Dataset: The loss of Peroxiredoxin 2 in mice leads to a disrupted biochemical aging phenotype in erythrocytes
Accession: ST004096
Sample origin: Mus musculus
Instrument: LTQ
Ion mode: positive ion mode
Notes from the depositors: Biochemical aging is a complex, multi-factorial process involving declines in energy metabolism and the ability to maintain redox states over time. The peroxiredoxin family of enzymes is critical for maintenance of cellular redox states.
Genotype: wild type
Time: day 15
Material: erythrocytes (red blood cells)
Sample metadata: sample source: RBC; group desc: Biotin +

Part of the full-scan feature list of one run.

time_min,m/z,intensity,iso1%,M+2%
2.71,209.1,3.6e4,-,-
2.71,172.2,2.5e4,-,-
2.71,411.0,2.5e4,-,-
2.71,191.1,1.6e4,-,-
2.72,195.1,4.9e4,-,-
2.73,330.9,2.6e4,-,-
2.73,156.1,2.4e4,-,-
2.73,335.4,1.2e4,-,-
2.73,310.0,9.8e3,-,-
2.73,383.6,4.9e4,-,-
2.73,347.9,2.4e4,-,-
2.73,333.7,2.3e4,-,-
2.73,477.9,2.3e4,-,-
2.73,271.3,2.1e4,-,-
2.73,225.1,2.0e4,-,-
2.73,851.7,1.9e4,-,-
2.73,385.0,1.7e4,-,-
2.73,226.1,1.5e4,-,-
2.73,351.0,1.2e4,-,-
2.73,638.3,9.3e3,-,-
2.73,320.0,8.6e3,-,-
2.73,371.7,8.2e3,-,-
2.74,595.8,7.3e4,23,7
2.74,259.9,6.1e4,-,-
2.74,231.2,4.4e4,-,-
2.74,498.0,2.0e4,-,-
2.74,273.2,1.7e4,-,-
2.74,590.0,1.6e4,-,-
2.74,849.7,1.6e4,-,-
2.74,306.0,1.6e4,-,-
2.74,482.7,1.4e4,-,-
2.74,513.8,1.4e4,-,-
2.74,617.2,1.4e4,-,-
2.74,315.1,1.3e4,-,-
2.74,352.0,1.2e4,-,-
2.74,524.1,1.1e4,-,-
2.74,436.9,1.1e4,-,-
2.74,352.9,9.3e3,-,-
2.74,413.6,8.8e3,-,-
2.74,501.9,8.4e3,51,-
2.74,512.1,7.7e3,-,-
2.75,222.0,5.5e4,-,-
2.75,384.0,2.5e4,-,-
2.75,219.1,2.5e4,-,-
2.75,261.8,2.1e4,-,-
2.75,450.1,1.3e4,-,-
2.75,385.6,1.1e4,-,-
2.75,346.1,1.1e4,-,-
2.75,597.1,1.1e4,-,-
2.75,485.0,9.5e3,-,-
2.75,380.1,8.8e3,-,-
2.75,657.6,8.8e3,-,-
2.75,483.8,7.8e3,-,-
2.75,308.0,2.0e4,-,-
2.75,316.3,1.2e4,-,-
2.75,592.1,1.0e4,-,-
2.76,296.0,1.1e4,-,-
2.76,388.3,1.0e4,-,-
2.76,487.1,9.4e3,-,-
2.76,415.2,7.7e3,-,-
2.77,133.1,2.0e4,-,-
2.77,416.1,1.7e4,-,-
2.77,132.2,1.3e4,-,-
2.78,328.2,1.2e4,-,-
2.78,272.1,2.8e4,-,-
2.78,162.1,2.0e4,-,-
2.78,409.1,1.1e4,-,-
2.78,274.1,1.0e4,-,-
2.79,329.3,1.3e4,-,-
2.79,805.4,9.7e3,36,-
2.79,250.1,8.9e3,-,-
2.81,257.1,3.5e4,-,-
2.81,458.9,9.4e3,39,-
2.81,252.1,3.5e4,-,-
2.81,270.0,2.1e4,-,-
2.82,340.3,2.2e4,20,-
2.82,318.0,1.9e4,-,-
2.82,560.2,1.8e4,36,15
2.82,500.1,1.7e4,44,22
2.82,339.1,1.2e4,-,-
2.82,341.2,1.0e4,-,-
2.82,547.1,9.1e3,35,29
2.83,160.2,1.9e4,-,-
2.83,262.0,9.9e3,-,-
2.84,810.9,1.2e4,-,-
2.85,453.8,1.0e4,-,-
2.85,413.1,1.0e4,-,-
2.85,295.2,9.8e3,-,-
2.85,393.3,7.9e3,-,-
2.86,407.3,1.8e4,-,-
2.86,121.2,2.9e4,-,-
2.86,230.1,1.1e4,-,-
2.86,125.2,1.0e4,-,-
2.87,166.1,6.7e4,-,-
2.87,416.2,1.5e4,-,-
2.87,409.6,1.3e4,-,-
2.87,805.0,7.8e3,55,-
2.88,243.1,8.1e3,-,-
2.88,411.1,3.9e4,-,-
2.88,312.2,1.1e4,-,-
2.89,186.1,6.4e4,-,-
2.89,233.3,1.6e4,-,-
2.90,210.0,2.5e4,-,-
2.90,322.2,9.2e3,-,-
2.90,296.0,8.7e3,-,-
2.91,408.6,1.3e4,-,-
2.91,144.2,1.2e4,-,-
2.91,278.3,1.6e4,-,-
2.91,811.0,8.9e3,62,-
2.92,381.9,8.1e3,-,-
2.93,364.9,4.4e4,26,12
2.93,411.6,4.1e4,-,-
2.93,224.1,2.9e4,-,-
2.93,347.2,2.5e4,-,-
2.93,348.1,1.5e4,-,-
2.93,415.3,1.4e4,-,-
2.93,387.1,9.0e3,-,-
2.94,487.1,2.6e4,-,-
2.94,154.2,1.3e4,-,-
2.95,637.6,7.4e4,-,-
2.95,374.9,2.6e4,31,-
2.95,305.9,1.7e4,-,-
2.95,304.1,1.5e4,-,-
2.95,379.2,1.4e4,41,-
2.95,277.3,1.3e4,-,-
2.95,349.8,1.0e4,-,-
2.95,261.1,9.6e3,-,-
2.95,398.1,8.5e3,-,-
2.95,372.2,8.0e3,-,-
2.96,639.6,6.7e4,42,6
2.96,638.3,5.2e4,-,-
2.96,266.0,2.7e4,-,-
2.96,318.2,1.6e4,-,-
2.96,377.0,1.6e4,-,-
2.96,105.1,1.4e4,-,-
2.96,592.7,1.3e4,-,-
2.96,589.9,1.2e4,30,17
2.96,486.0,1.2e4,-,-
2.96,427.4,1.0e4,-,-
2.96,292.3,9.6e3,-,-
2.96,588.6,8.8e3,-,-
2.96,429.9,8.8e3,-,-
2.96,268.1,3.1e4,-,-
2.96,116.2,1.6e4,-,-
2.96,377.9,1.3e4,-,-
2.96,275.2,1.2e4,-,-
2.96,307.1,1.1e4,-,-
2.96,344.1,1.1e4,-,-
2.96,352.0,1.1e4,-,-
2.96,356.1,9.1e3,-,-
2.96,461.6,8.6e3,-,-
2.96,276.0,7.9e3,-,-
2.97,413.4,9.8e3,-,-
2.97,388.9,8.8e3,-,-
2.98,214.1,3.9e4,-,-
2.98,216.1,2.1e4,-,-
2.98,194.1,3.0e4,-,-
2.98,232.1,2.7e4,-,-
2.98,215.1,2.4e4,-,-
2.98,128.2,1.1e4,-,-
2.99,142.2,4.0e4,-,-
2.99,143.2,2.8e4,-,-
2.99,219.1,2.7e4,-,-
2.99,213.0,2.5e4,-,-
2.99,251.1,1.7e4,-,-
2.99,314.1,9.4e3,-,-
3.00,411.0,3.4e4,-,-
3.00,294.1,1.2e4,-,-
3.00,296.1,7.7e3,-,-
3.01,113.2,1.1e4,-,-
3.01,515.2,9.9e3,33,-
3.01,451.2,9.6e3,23,-
3.01,418.5,1.9e4,-,-
3.01,460.2,1.4e4,25,-
3.02,222.1,1.2e4,-,-
3.03,121.1,2.5e4,-,-
3.03,413.1,1.0e4,-,-
3.04,412.6,1.5e4,-,-
3.04,417.3,3.5e4,-,-
3.05,131.2,1.7e4,-,-
3.06,120.2,8.4e3,-,-
3.06,308.1,8.1e3,-,-
3.07,410.4,2.1e4,-,-
3.07,348.1,1.0e4,-,-
3.07,411.3,6.7e4,27,-
3.07,138.2,1.4e4,-,-
3.07,228.1,1.3e4,-,-
3.07,122.2,1.1e4,-,-
3.08,155.1,2.0e4,-,-
3.08,230.1,1.2e4,-,-
3.09,298.2,8.2e3,-,-
3.09,233.2,1.6e4,-,-
3.10,416.2,1.6e4,-,-
3.10,321.2,1.0e4,-,-
3.11,563.1,4.3e4,16,-
3.12,476.2,7.0e4,24,6
3.12,288.1,9.2e3,-,-
3.12,340.3,8.9e3,-,-
3.13,338.1,9.9e3,-,-
3.13,495.3,9.6e3,48,-
3.14,410.1,2.0e4,-,-
3.14,191.1,1.7e4,-,-
3.14,242.1,1.1e4,-,-
3.14,454.0,8.1e3,-,-
3.14,227.1,1.9e4,-,-
3.14,810.9,1.3e4,-,-
3.14,504.3,1.1e4,-,-
3.14,269.2,9.3e3,-,-
3.14,805.3,8.0e3,54,-
3.15,193.2,1.6e4,-,-
3.15,226.2,1.1e4,-,-
3.16,104.2,2.0e4,-,-
3.16,632.8,2.4e4,40,-
3.17,627.1,2.8e4,-,-
3.17,329.2,1.9e4,-,-
3.17,385.4,1.5e4,-,-
3.17,290.0,1.1e4,-,-
3.17,263.1,1.1e4,-,-
3.17,346.1,1.0e4,-,-
3.18,561.1,5.2e4,35,-
3.18,470.3,3.8e4,-,-
3.18,325.3,3.2e4,-,-
3.18,348.1,2.8e4,34,27
3.18,563.0,2.5e4,-,-
3.18,318.0,1.4e4,-,-
3.18,281.1,1.4e4,-,-
3.18,327.1,1.4e4,-,-
3.18,316.2,1.2e4,-,-
3.18,332.9,1.2e4,-,-
3.18,332.1,1.2e4,-,-
3.18,319.1,1.1e4,-,-
3.18,408.4,9.8e3,-,-
3.18,351.1,8.8e3,-,-
3.18,317.1,8.1e3,-,-
3.18,583.3,7.7e3,-,-
3.19,255.1,2.9e4,-,-
3.19,627.6,2.7e4,29,-
3.19,470.6,2.3e4,-,-
3.19,359.1,1.7e4,-,-
3.19,448.9,5.3e4,-,-
3.19,409.0,1.4e4,-,-
3.19,413.0,1.4e4,-,-
3.19,322.2,1.1e4,-,-
3.19,345.1,9.5e3,-,-
3.20,149.0,5.3e4,-,-
3.20,262.1,2.5e4,-,-
3.20,248.1,1.9e4,-,-
3.20,249.1,1.2e4,-,-
3.21,188.1,2.8e4,-,-
3.21,189.1,1.9e4,-,-
3.21,410.0,2.2e4,-,-
3.21,320.1,1.2e4,-,-
3.21,275.2,9.8e3,-,-
3.21,321.1,7.9e3,-,-
3.22,172.2,4.8e4,-,-
3.22,409.6,1.9e4,-,-
3.22,304.1,1.1e4,-,-
3.23,336.7,8.6e3,-,-
3.23,520.3,5.8e4,25,9
3.23,216.2,2.4e4,-,-
3.23,460.2,1.2e4,28,-
3.24,534.2,6.8e4,27,-
3.24,226.1,2.2e4,-,-
3.25,464.2,9.1e3,38,-
3.25,539.2,7.7e3,36,-
3.25,441.3,1.6e4,-,-
3.25,462.1,1.5e4,25,-
3.25,266.0,1.1e4,-,-
3.25,295.2,1.1e4,-,-
3.26,361.2,4.0e4,23,-
3.26,174.1,3.6e4,-,-
3.26,349.2,1.4e4,36,-
3.27,190.1,2.1e4,-,-
3.27,296.1,1.4e4,-,-
3.27,517.1,1.2e4,24,-
3.28,121.1,2.1e4,-,-
3.29,101.3,1.4e4,-,-
3.31,811.2,8.9e3,-,-
3.32,410.9,3.5e4,-,-
3.32,560.3,8.6e3,-,-
3.33,564.3,4.5e4,23,7
3.34,578.3,4.7e4,27,7
3.34,504.3,1.2e4,-,-
3.35,129.2,3.9e4,-,-
3.35,408.5,7.8e3,-,-
3.36,118.2,1.5e4,-,-
3.37,208.1,2.6e4,-,-
3.39,124.1,7.1e4,-,-
3.39,329.7,3.1e4,-,-
3.39,412.7,1.3e4,-,-
3.39,273.1,1.0e4,-,-
3.39,805.4,1.0e4,-,-
3.39,411.1,3.5e4,-,-
3.39,278.2,2.6e4,-,-
3.40,211.0,3.2e4,-,-
3.41,210.0,5.3e4,-,-
3.41,341.2,9.3e3,-,-
3.42,192.1,4.0e4,-,-
3.42,175.0,3.3e4,-,-
3.43,608.3,3.8e4,33,-
3.43,411.9,3.0e4,-,-
3.44,146.1,4.2e4,-,-
3.44,622.3,3.8e4,39,12
3.44,178.1,2.7e4,-,-
3.44,378.0,1.3e4,-,-
3.44,320.1,8.9e3,-,-
3.45,161.0,2.6e4,-,-
3.46,410.6,3.1e4,-,-
3.46,176.0,3.5e4,-,-
3.46,177.0,2.6e4,-,-
3.46,408.3,1.2e4,-,-
3.46,258.1,1.1e4,-,-
3.47,128.2,1.7e4,-,-
3.48,158.2,1.9e4,-,-
3.49,159.1,2.6e4,-,-
3.49,811.0,1.5e4,-,-
3.49,475.4,1.5e4,35,-
3.50,464.0,4.9e4,21,-
3.50,469.9,3.3e4,27,-
3.50,453.4,2.5e4,31,-
3.50,410.2,2.3e4,-,-
3.50,141.2,2.0e4,-,-
3.50,132.2,1.2e4,-,-
3.51,652.3,2.7e4,29,6
3.51,207.0,2.1e4,-,-
3.51,335.2,2.0e4,34,-
3.51,267.1,8.8e3,-,-
3.51,346.2,7.9e3,-,-
3.52,342.2,2.1e4,35,-
3.52,370.2,1.1e4,-,-
3.52,389.2,1.3e4,-,-
3.52,390.4,1.0e4,-,-
3.53,329.9,2.5e4,-,-
3.53,409.7,1.4e4,-,-
3.53,308.1,9.2e3,-,-
3.54,312.1,2.5e4,-,-
3.54,284.1,1.3e4,-,-
3.54,265.2,1.2e4,-,-
3.54,314.0,1.1e4,-,-
3.54,333.5,9.2e3,-,-
3.54,398.0,8.5e3,-,-
3.54,447.9,5.0e4,-,-
3.54,431.2,3.6e4,24,23
3.54,313.0,3.0e4,-,-
3.54,449.9,2.2e4,-,-
3.54,293.2,1.1e4,-,-
3.54,370.5,1.1e4,-,-
3.54,614.2,8.0e3,-,-
3.55,446.9,7.5e4,-,-
3.55,425.2,7.2e4,-,-
3.55,596.9,5.9e4,-,-
3.55,424.2,5.7e4,-,-
3.55,315.0,5.5e4,-,-
3.55,385.0,4.9e4,11,-
3.55,316.0,4.0e4,-,-
3.55,241.0,3.6e4,-,-
3.55,450.8,2.9e4,47,-
3.55,603.9,2.3e4,-,-
3.55,456.0,2.0e4,-,-
3.55,516.9,1.9e4,-,-
3.55,363.1,1.4e4,-,-
3.55,374.5,9.0e3,-,-
3.55,608.2,8.2e3,-,-
3.56,384.0,7.2e4,-,-
3.56,418.3,5.9e4,-,-
3.56,361.8,5.5e4,-,-
3.56,359.6,4.9e4,-,-
3.56,376.3,4.7e4,-,-
3.56,426.2,4.3e4,-,-
3.56,597.8,3.9e4,38,-
3.56,416.1,3.7e4,-,-
3.56,603.0,2.9e4,-,-
3.56,582.1,2.5e4,-,-
3.56,409.3,1.9e4,-,-
3.56,407.5,1.9e4,-,-
3.56,400.3,1.3e4,-,-
3.56,610.8,5.5e4,49,12
3.56,427.2,5.3e4,-,-
3.56,415.1,5.0e4,-,-
3.56,414.1,3.9e4,-,-
3.56,314.3,3.2e4,-,-
3.56,233.2,2.4e4,-,-
3.56,604.6,2.0e4,-,-
3.56,405.1,1.8e4,-,-
3.56,615.9,1.5e4,-,-
3.56,591.4,1.5e4,-,-
3.56,599.9,1.3e4,-,-
3.56,606.7,1.3e4,-,-
3.56,478.1,1.0e4,-,-
3.56,760.1,1.0e4,-,-
3.56,326.1,1.0e4,-,-
3.56,518.4,9.3e3,-,-
3.56,363.9,9.3e3,-,-
3.56,358.2,7.8e3,-,-
3.57,445.0,6.3e4,-,-
3.57,219.1,5.6e4,-,-
3.57,382.0,4.3e4,-,-
3.57,578.0,3.2e4,-,-
3.57,428.1,2.8e4,41,-
3.57,381.4,2.5e4,-,-
